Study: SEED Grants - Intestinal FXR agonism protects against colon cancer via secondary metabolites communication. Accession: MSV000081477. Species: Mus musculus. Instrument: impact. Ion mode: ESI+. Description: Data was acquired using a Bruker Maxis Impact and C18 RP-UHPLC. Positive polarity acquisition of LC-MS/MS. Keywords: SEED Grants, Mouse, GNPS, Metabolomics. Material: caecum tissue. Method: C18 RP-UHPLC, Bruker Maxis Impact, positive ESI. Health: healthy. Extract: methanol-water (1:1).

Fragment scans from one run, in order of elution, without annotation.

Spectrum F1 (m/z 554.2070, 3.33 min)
183.103:100 197.119:26 184.108:16 182.096:11

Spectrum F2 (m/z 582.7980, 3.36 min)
197.117:100 203.067:45 242.149:33 157.059:31 147.115:29 332.108:28 245.076:26 198.122:25 261.157:22 115.049:19 120.079:19 389.217:18 175.071:17 371.215:17 214.156:16 332.194:15 183.113:15 225.121:14

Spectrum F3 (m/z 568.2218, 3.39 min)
197.118:100 198.121:11 196.113:10 183.103:5

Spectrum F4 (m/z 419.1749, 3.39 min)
289.064:100 250.018:27 261.034:25 419.176:21 290.070:11 296.138:7 232.006:7 121.027:6 166.082:5 207.107:5 251.019:5 291.062:5 233.132:5 114.089:5 295.071:5 183.112:4 231.022:4 193.097:4

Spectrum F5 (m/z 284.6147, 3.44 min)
183.103:100 197.118:77 99.064:27 184.106:24 121.027:22 120.043:14 200.106:14 198.121:10 182.101:8 146.060:7 196.110:7 145.051:6 131.087:6 181.088:6 215.131:5 192.080:5 148.038:5 160.078:5

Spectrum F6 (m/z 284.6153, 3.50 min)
183.101:100 197.118:77 177.090:25 219.138:24 182.097:20 99.065:17 189.127:16 198.121:15 200.104:14 163.076:10 184.108:10 161.094:9 191.105:8 180.077:7 131.088:7 196.113:6 148.041:6 168.087:6

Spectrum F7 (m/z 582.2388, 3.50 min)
211.134:100 212.137:15 210.128:12 197.119:5

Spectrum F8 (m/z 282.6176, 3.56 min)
183.103:100 197.117:70 198.046:36 99.064:19 198.125:16 182.095:14 157.077:11 200.103:11 195.098:9 159.063:8 196.074:8 172.075:7 196.112:7 134.060:7 122.068:6 180.094:6 188.969:6 215.079:6

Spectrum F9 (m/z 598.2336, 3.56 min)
211.133:100 212.134:15 210.127:12 215.138:7

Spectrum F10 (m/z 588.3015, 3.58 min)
197.118:100 201.122:20 198.121:19 196.111:18 211.135:14 187.150:14 246.115:12 242.147:12 387.200:11 183.100:11 558.016:10 210.087:10 367.127:10 246.189:10 183.150:9 586.358:9 497.173:9 86.093:8

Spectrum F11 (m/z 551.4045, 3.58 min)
173.128:100 551.404:49 130.087:16 174.132:10 183.103:8 535.380:6 182.095:4

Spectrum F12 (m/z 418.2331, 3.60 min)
294.157:100 193.098:40 249.158:37 293.148:20 418.235:15 295.162:15 205.097:11 194.100:10 179.092:8 247.146:7 222.065:7 276.150:6 250.168:5 175.084:5 147.090:4 166.088:4 273.156:4 180.106:4

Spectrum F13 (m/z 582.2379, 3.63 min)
211.134:100 212.137:15 210.128:12

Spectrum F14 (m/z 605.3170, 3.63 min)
169.098:100 211.133:81 141.102:64 243.110:56 159.090:40 110.071:32 282.182:32 272.176:28 225.099:19 212.137:18 197.118:14 514.259:14 468.264:13 413.215:12 300.175:10 387.195:10 244.110:10 170.099:9

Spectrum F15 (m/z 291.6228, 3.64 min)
197.118:100 211.130:28 196.113:21 198.122:17 106.070:15 212.140:13 214.122:11 229.144:8 183.099:8 81.073:7 166.075:7 227.134:7 183.068:7 99.058:7 146.062:7 198.090:6 120.046:6 192.105:6

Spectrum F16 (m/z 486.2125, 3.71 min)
183.102:100 184.106:14 182.095:11

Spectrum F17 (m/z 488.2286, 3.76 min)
183.102:100 184.106:12 182.096:11

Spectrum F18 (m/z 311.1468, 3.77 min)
211.134:100 197.118:73 212.136:14 183.103:14 210.129:13 196.111:12 198.124:11 106.070:11 230.115:7 98.057:6 81.068:6 168.139:6 109.067:5 148.039:5 195.102:4 143.086:4

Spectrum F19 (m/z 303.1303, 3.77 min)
197.117:100 183.103:22 198.119:11 196.113:10 211.129:9 172.038:8 210.125:7 146.057:6 118.064:6 124.038:5 212.139:5 228.141:5 130.066:4 182.099:4 207.114:4

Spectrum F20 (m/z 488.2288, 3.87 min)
183.102:100 184.106:12 182.096:10

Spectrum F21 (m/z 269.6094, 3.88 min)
183.102:100 184.107:58 199.074:57 166.075:29 167.087:17 200.075:15 185.119:13 182.098:12 201.086:8 120.078:7 134.969:7 94.063:7 105.036:7 210.885:7 155.043:6 118.076:6 181.077:6 254.137:6

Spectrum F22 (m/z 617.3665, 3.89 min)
540.011:100 177.102:88 205.098:80 187.107:79 318.177:57 183.100:47 86.099:44 455.981:43 558.014:40 217.132:33 413.981:30 415.980:29 197.096:28 310.135:27 543.240:22 211.100:19 252.126:19 331.947:19

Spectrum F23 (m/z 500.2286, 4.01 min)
197.118:100 198.122:12 196.112:10

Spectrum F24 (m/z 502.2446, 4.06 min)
197.118:100 198.122:14 196.112:11

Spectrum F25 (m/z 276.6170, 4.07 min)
183.103:100 197.119:26 184.106:19 182.095:16 198.124:8 169.087:7 196.113:6

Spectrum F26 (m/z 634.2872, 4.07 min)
225.113:100 207.103:69 183.102:61 309.136:18 345.156:18 206.097:17 249.112:15 184.104:14 197.116:11 208.105:10 226.115:8 616.273:8 598.263:7 224.109:7 196.113:6 237.112:6 514.242:6 182.097:6

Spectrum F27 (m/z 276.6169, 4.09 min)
183.103:100 197.119:34 169.087:16 182.102:16 184.105:14 196.112:11 198.126:10 170.091:8 151.087:8 131.057:7 199.120:7 207.097:6 232.144:6 197.081:6 179.026:6 209.984:6 123.044:5 133.105:5

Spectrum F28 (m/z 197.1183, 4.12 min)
197.118:100 182.096:50 155.084:48 181.088:30 154.077:15 195.101:14 166.074:10 183.096:6 180.082:6 167.084:6 156.087:5 168.093:5 152.057:3 153.072:3 115.053:3 156.971:3 194.091:2 129.069:2

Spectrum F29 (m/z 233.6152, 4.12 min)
183.103:100 166.077:22 182.098:17 199.074:13 165.069:9 167.076:8 146.066:8 181.088:8 172.034:7 180.081:6 158.058:5 198.125:4

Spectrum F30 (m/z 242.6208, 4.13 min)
183.103:100 182.098:21 197.117:20 184.107:15 166.075:11 181.084:10 168.080:10 199.073:8 159.064:7 195.102:6 194.094:6 198.119:5 198.091:5 196.107:5 128.051:5
